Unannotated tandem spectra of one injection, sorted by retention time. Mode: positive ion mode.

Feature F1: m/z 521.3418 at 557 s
strong (>30%): 521.337 197.078 179.068 349.195 461.319
medium (5-30%): 409.213 109.066 169.086 151.073 479.267 207.107 198.075 157.099 106.084 285.182 351.213 102.090 242.089

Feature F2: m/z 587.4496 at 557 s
strong (>30%): 587.452
medium (5-30%): 478.234 340.236 205.084 177.087 285.149 247.207 584.420 376.320 581.362 198.140 248.989 392.211 363.278 135.979 205.010 234.181 314.181

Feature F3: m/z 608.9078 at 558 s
strong (>30%): 607.374 203.125 133.086 261.170 89.060 241.107 107.087 262.161 308.145 200.118 263.127 309.133 87.044 175.132 393.227 394.198 186.125 588.685

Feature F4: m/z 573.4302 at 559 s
strong (>30%): 573.423
medium (5-30%): 177.087 151.149 163.108 456.873 189.096 461.288 457.272 207.099 244.844 262.138 278.136 349.141 404.211 515.386 274.176 157.820 343.253

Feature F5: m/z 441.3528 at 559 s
strong (>30%): 441.353
medium (5-30%): 353.180 167.030 439.499 342.009 159.078 109.065 265.117 185.887 438.414 352.683 193.183 338.339 130.080 398.917 249.183 340.184 297.214

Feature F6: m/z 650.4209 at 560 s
strong (>30%): 650.424 568.418 590.398 591.405 456.293
medium (5-30%): 478.279 647.422 344.164 312.211 136.072 457.304 266.125 304.149 569.422 648.436 592.403 186.122 568.493

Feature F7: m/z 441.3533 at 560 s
strong (>30%): 441.352
medium (5-30%): 167.034 83.087 328.187 353.194 250.824 387.039 213.109
weak (<5%): 198.899 114.009 102.936 121.062 259.118 438.502 421.114 219.170 230.246 107.048

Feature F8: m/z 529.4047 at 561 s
strong (>30%): 529.408 185.081
medium (5-30%): 193.048 186.081 418.218 211.057 249.965 179.067 213.078 176.857 76.904 165.056 82.100 242.912 248.274 174.094 183.062 253.001

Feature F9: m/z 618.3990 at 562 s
strong (>30%): 211.096 294.132
medium (5-30%): 335.216 618.396 505.287 293.170 279.152 361.223 166.081 333.152 428.905 117.094 342.296 232.820 477.308 382.959 551.360 239.088

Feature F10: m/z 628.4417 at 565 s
strong (>30%): 308.150 396.274 626.461 572.387 519.267 251.087 344.180 626.285 185.080 397.273 284.157 568.428 300.172 625.423 497.235 297.194 396.310 210.056

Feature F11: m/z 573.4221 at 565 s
strong (>30%): 573.421 461.293
medium (5-30%): 375.198 463.242 571.377 464.270 239.058 288.159 461.345 387.278 460.262 462.302 465.265 251.139 378.425 104.072 246.118 372.244

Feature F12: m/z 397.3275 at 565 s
strong (>30%): 397.330
medium (5-30%): 135.125 114.003 103.959 282.143 395.282 353.101 233.118 345.208 377.340 195.135 194.109 109.098 180.172 395.442 142.073 299.120 148.051

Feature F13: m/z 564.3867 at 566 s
strong (>30%): 564.386 370.256 504.365 392.235 452.256 371.278 482.382 505.362
medium (5-30%): 240.123 526.311 525.311 506.372 280.112 322.201 258.133 87.047 253.891 330.147

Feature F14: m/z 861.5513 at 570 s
strong (>30%): 415.174 471.236 527.297 528.302 199.132 581.236 563.224 637.300
medium (5-30%): 675.353 731.415 619.285 582.239 685.433 472.238 473.248 565.224 259.174 676.358

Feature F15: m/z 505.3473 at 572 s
strong (>30%): 505.346 393.219 503.330
medium (5-30%): 503.279 254.226 247.216 184.896 394.296 214.120 242.959 317.300 357.150 458.263 305.184 349.271 376.359 279.075 391.290

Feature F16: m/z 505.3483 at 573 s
strong (>30%): 505.349 503.333
medium (5-30%): 394.223 391.199 393.287 367.283 392.202 295.258 270.093 200.045 254.135 261.151 279.084 393.224 169.077 350.251 365.217 199.113

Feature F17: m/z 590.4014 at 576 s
strong (>30%): 590.403 177.090
medium (5-30%): 478.277 193.115 309.195 222.109 178.090 281.167 479.272 184.885 356.411 310.309 207.110 308.272 132.099 230.246 387.216 147.894

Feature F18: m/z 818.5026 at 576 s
strong (>30%): 818.503
medium (5-30%): 685.432 686.440 758.469 816.487 759.503 157.085 336.151 757.498 756.464 268.139 159.084 454.235 335.143 217.145 314.178 564.466 279.079

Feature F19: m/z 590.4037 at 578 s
strong (>30%): 590.404 177.088
medium (5-30%): 478.281 320.144 265.176 193.121 479.280 533.393 391.297 417.228 281.174 587.395 221.150 413.961 255.067 461.247 178.090 209.077

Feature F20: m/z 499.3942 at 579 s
strong (>30%): 499.397
medium (5-30%): 255.089 154.059 489.895 397.231 484.839 254.138 385.169 380.974 497.355 344.233 332.097 233.183 254.185 331.250 343.131 481.344 329.176

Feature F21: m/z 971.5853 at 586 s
strong (>30%): 971.589 259.168 938.581
medium (5-30%): 939.590 953.569 260.174 310.129 551.320 733.439 694.370 968.619 117.095 938.682 967.609 175.130 303.170 969.659 940.596

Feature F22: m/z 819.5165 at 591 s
strong (>30%): 429.237 430.237
medium (5-30%): 318.133 443.218 429.319 428.270 413.272 758.488 169.051 336.145 133.083 450.293 342.347 393.346 483.287 425.310 453.294 243.127

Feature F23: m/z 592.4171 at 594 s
strong (>30%): 199.129 286.143 360.215 378.225 188.105
medium (5-30%): 592.410 217.120 190.120 434.289 462.288 304.147 310.310 244.132 435.290 497.289 277.159 406.224 301.172

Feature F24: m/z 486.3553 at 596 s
strong (>30%): 486.355
medium (5-30%): 374.231 375.235 262.101
weak (<5%): 483.384 371.777 189.028 247.126 245.093 283.303 204.180 244.092 175.140 177.121 242.170 173.092 293.135 373.193

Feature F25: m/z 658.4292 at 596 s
strong (>30%): 658.430 292.155 598.410
medium (5-30%): 656.453 655.416 655.460 547.339 599.427 274.140 577.452 368.200 600.435 546.368 654.917 598.464 269.153 261.206 573.429

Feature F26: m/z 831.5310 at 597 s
strong (>30%): 831.530 771.520 772.512
medium (5-30%): 577.377 326.170 827.547 344.192 466.239 465.249 772.561 659.347 773.524 214.137 749.522 165.163 229.156 404.208 750.531

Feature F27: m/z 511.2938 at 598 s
strong (>30%): 511.296
medium (5-30%): 443.343 138.062 165.133 415.464 79.053 147.117 282.279 283.264 508.434 158.020 295.808 140.059 98.099 155.139 494.491 132.102 371.158

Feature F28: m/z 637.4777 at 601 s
strong (>30%): 381.278 363.262 577.453 465.330 223.144 269.150 353.208 423.284 553.423 251.138 311.160 635.412 637.487
medium (5-30%): 525.354 335.195 335.267 382.276 578.456

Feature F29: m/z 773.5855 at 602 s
strong (>30%): 773.586
medium (5-30%): 219.172 236.178 295.119 175.129 233.177 389.247 696.512 371.223 545.350 478.323 163.113 505.335 101.093 157.104 340.107 341.220 714.442

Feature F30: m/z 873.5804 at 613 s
strong (>30%): 873.580
medium (5-30%): 813.564 791.583 815.549 814.576 870.614 562.758 113.134 372.183 200.118 339.225 579.380 371.213 567.366 352.180 818.534 855.123 588.319

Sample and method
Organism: Pseudomonas aeruginosa
Acquired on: maXis
Preparation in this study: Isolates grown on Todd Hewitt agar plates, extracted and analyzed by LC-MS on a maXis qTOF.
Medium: Todd Hewitt agar
Material: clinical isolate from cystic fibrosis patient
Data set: CF Strains Todd Hewitt Agar
